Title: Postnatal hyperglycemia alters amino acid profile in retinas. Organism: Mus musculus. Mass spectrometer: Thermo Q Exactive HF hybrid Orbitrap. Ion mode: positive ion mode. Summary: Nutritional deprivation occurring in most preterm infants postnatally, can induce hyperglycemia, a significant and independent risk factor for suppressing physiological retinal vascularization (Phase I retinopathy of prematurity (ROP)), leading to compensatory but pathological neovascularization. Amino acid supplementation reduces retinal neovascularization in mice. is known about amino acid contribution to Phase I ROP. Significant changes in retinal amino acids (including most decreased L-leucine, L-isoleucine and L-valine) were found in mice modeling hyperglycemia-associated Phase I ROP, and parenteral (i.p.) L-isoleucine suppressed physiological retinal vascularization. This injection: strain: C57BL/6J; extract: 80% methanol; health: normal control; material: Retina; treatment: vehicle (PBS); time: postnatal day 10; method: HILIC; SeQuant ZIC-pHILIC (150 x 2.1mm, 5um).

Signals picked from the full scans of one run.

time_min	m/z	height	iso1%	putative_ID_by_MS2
0.16	199.1803	5.6e5	9
0.19	171.1490	1.1e6	6
0.25	144.9821	2.1e6	-
0.25	146.9803	9.4e5	-
1.52	98.0718	8.1e5	-
1.72	128.9536	1.2e6	-
2.20	102.1282	5.0e5	-
2.26	234.0770	8.7e5	6
2.31	171.1128	8.7e5	-	C8H15N2O2+
2.35	212.0949	5.4e6	7
2.39	836.5440	8.2e5	51	PS 40:6, C46H78NO10P [M+H]+
2.39	904.5916	6.1e5	51
2.43	792.5543	1.6e6	52	C45H79NO8P+
2.43	764.5227	8.8e5	47
2.43	768.5542	5.8e5	54
2.43	748.5280	5.7e5	45
2.49	788.6169	2.6e6	48	PC 36:1, C44H86NO8P [M+H]+
2.49	832.5856	6.6e5	54
2.51	760.5852	1.5e7	45	PC 34:1, C42H82NO8P [M+H]+
2.51	734.5696	1.3e7	45
2.51	371.3152	6.7e6	22
2.51	388.3417	6.3e6	21
2.51	806.5696	5.7e6	49	PC 38:6, C46H80NO8P [M+H]+
2.51	834.6009	4.7e6	52	PC 40:6, C48H84NO8P [M+H]+
2.51	782.5698	3.0e6	46
2.51	810.6011	2.8e6	48
2.51	786.6013	1.5e6	48
2.51	878.5699	9.5e5	59
2.51	554.1761	5.6e5	41
2.51	480.1572	5.3e5	32
2.54	732.5542	6.2e6	42
2.54	706.5385	4.2e6	43	PC 30:0, C38H76NO8P [M+H]+
2.54	758.5700	2.3e6	47
2.54	730.5391	5.5e5	42
2.54	704.5231	5.4e5	40
2.60	338.3414	2.4e6	21
2.63	393.2856	3.8e6	19
2.63	174.1277	2.2e6	11	2,2,4-Trimethyl-1,2-dihydroquinoline, C12H15N [M+H]+
2.63	307.1901	5.6e5	19
2.65	328.3208	2.5e7	20
